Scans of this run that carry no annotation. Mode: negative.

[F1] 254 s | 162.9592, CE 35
      mass        int
=====================
   56.9946        999
  122.9665        364
  140.9772        331
  121.0510        258
  162.9592        110
   61.9871         57
  136.0505         54
   82.0399         42
  120.0557         42
  135.0442         37

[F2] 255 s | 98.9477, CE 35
      mass        int
=====================
   98.9479        999
   82.9529         21
   75.9197          6
   66.9075          6

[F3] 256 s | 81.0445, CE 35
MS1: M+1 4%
      mass        int
=====================
   81.0446        999
   65.0133        180
   64.0181         49
   78.9579          6

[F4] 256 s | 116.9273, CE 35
      mass        int
=====================
  116.9274        999
   99.9246        199
   73.0282         11
   90.0086          6

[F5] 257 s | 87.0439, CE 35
      mass        int
=====================
   87.0440        999
   79.9718         22
   66.0797         20
   69.0993         20

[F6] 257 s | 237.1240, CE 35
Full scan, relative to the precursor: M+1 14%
      mass        int
=====================
  237.1243        999
  193.1341         70
  219.2337         30
  150.1279          9
  143.8374          6

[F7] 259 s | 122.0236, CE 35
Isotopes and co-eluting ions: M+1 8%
      mass        int
=====================
  122.0237        999
   81.0445        103
   72.9459         96
   76.0223         85
   53.0357         82
   50.9790         81

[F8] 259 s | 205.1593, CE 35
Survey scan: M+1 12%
      mass        int
=====================
  205.1593        999
   56.9946         56
  166.0535         29
   59.9841         13
  189.1279          6

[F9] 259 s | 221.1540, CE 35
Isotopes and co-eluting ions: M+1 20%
      mass        int
=====================
  221.1543        999
   56.9945         15
  207.1387         14
  164.0836         10
   72.9684          6
  205.1237          6
  182.9789          6
   76.0577          6
   59.0126          5
  216.9750          5

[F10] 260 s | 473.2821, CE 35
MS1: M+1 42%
      mass        int
=====================
  473.2827        999
  205.1591         60
  457.2522         35
  350.7513          9
  184.2235          7
  107.1063          7
  265.2677          7
  196.8625          7
  256.9073          7
  162.9528          7

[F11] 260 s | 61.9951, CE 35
      mass        int
=====================
   61.9872        999
   61.9952        324

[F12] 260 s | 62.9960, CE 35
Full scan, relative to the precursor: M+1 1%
      mass        int
=====================
   62.9962        999

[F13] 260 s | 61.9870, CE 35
      mass        int
=====================
   61.9872        999
   61.9952        322
   60.9920          5

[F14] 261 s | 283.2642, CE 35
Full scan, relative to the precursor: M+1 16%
      mass        int
=====================
  283.2643        999

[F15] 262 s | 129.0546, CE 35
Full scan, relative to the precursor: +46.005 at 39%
      mass        int
=====================
   83.0491        999
  129.0548        745
   70.0158        724
  103.0397        694
   98.0510        642

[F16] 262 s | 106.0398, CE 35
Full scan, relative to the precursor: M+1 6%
      mass        int
=====================
  106.0399        999
   65.0133        164
   64.0181         94
   59.9953         46
   53.0546          9
   58.0104          7
   53.9994          7

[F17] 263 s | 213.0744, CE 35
      mass        int
=====================
  213.0781        999
   64.9691        199
  149.1156        120
   63.9613         92
  147.0999         69
  142.0043         44
  141.0007         35
   93.0528         35
   92.0494         30
  136.0428         27

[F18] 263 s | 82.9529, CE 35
      mass        int
=====================
   82.9529        999
   66.9580         57

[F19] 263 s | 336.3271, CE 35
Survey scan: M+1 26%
      mass        int
=====================
  336.3275        999
   58.0286         49
  274.8805         49
  254.9067         36
  318.8875         27
  298.8660         23
  141.1144         20
   69.9638         19
   79.8693         18
   54.0049         17

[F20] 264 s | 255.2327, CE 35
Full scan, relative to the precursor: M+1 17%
      mass        int
=====================
  255.2329        999
  255.0891          6

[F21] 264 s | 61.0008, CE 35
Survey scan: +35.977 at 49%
      mass        int
=====================
   60.9919        999

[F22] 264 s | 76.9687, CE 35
      mass        int
=====================
   76.9688        999
   59.9841         49
   59.9661         34

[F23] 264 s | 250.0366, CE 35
      mass        int
=====================
  166.0538        999
  177.9259        290
   59.9248        243
  141.1122        206

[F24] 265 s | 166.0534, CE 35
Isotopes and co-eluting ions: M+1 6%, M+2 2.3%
      mass        int
=====================
  166.0536        999
   79.9562        458
   80.9640         35

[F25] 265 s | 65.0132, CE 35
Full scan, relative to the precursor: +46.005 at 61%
      mass        int
=====================
   65.0133        999
   64.0056         30
   64.9691         17

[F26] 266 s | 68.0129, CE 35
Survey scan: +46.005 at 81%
      mass        int
=====================
   68.0130        999
   50.0025        331
   65.9974         26
   64.0938         16
   56.8195         16
   51.2385         16
   54.5717         15

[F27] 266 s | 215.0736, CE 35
      mass        int
=====================
  215.0737        999
   66.9649        198
  149.1156        135
   65.9570        101
  147.0998         75
  143.9998         42
  144.0081         42
   92.0494         36
  142.9964         35
  138.0387         34

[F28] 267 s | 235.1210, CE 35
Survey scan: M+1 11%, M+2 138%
      mass        int
=====================
  235.1212        999
  177.0914        315
  218.0947        149
  220.0975         66
  217.1105         47
  217.0869         46
  207.1385         33
  190.0995         29
  220.1469         27
  216.1026         22

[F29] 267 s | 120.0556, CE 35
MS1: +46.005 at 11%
      mass        int
=====================
  120.0556        999
   65.0132         44
   79.0289         37
   61.9872         33
  103.9191         26
   93.0334         24
   51.0414         18

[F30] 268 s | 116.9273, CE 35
      mass        int
=====================
  116.9274        999
   99.9246        195
   73.0283          9
   90.0085          7

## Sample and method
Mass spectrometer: Q Exactive
Study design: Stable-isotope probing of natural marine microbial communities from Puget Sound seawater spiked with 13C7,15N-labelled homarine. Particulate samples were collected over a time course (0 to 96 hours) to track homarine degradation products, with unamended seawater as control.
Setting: Puget Sound seawater, 8 m depth, summer
Material: marine particulate matter on filter
Latitude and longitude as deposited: 48.15 N, 123.01 W
Method: HILIC negative mode DDA
Treatment: 13C7,15N-labelled homarine
Time: 24 hours
Dose: 90 nM
Data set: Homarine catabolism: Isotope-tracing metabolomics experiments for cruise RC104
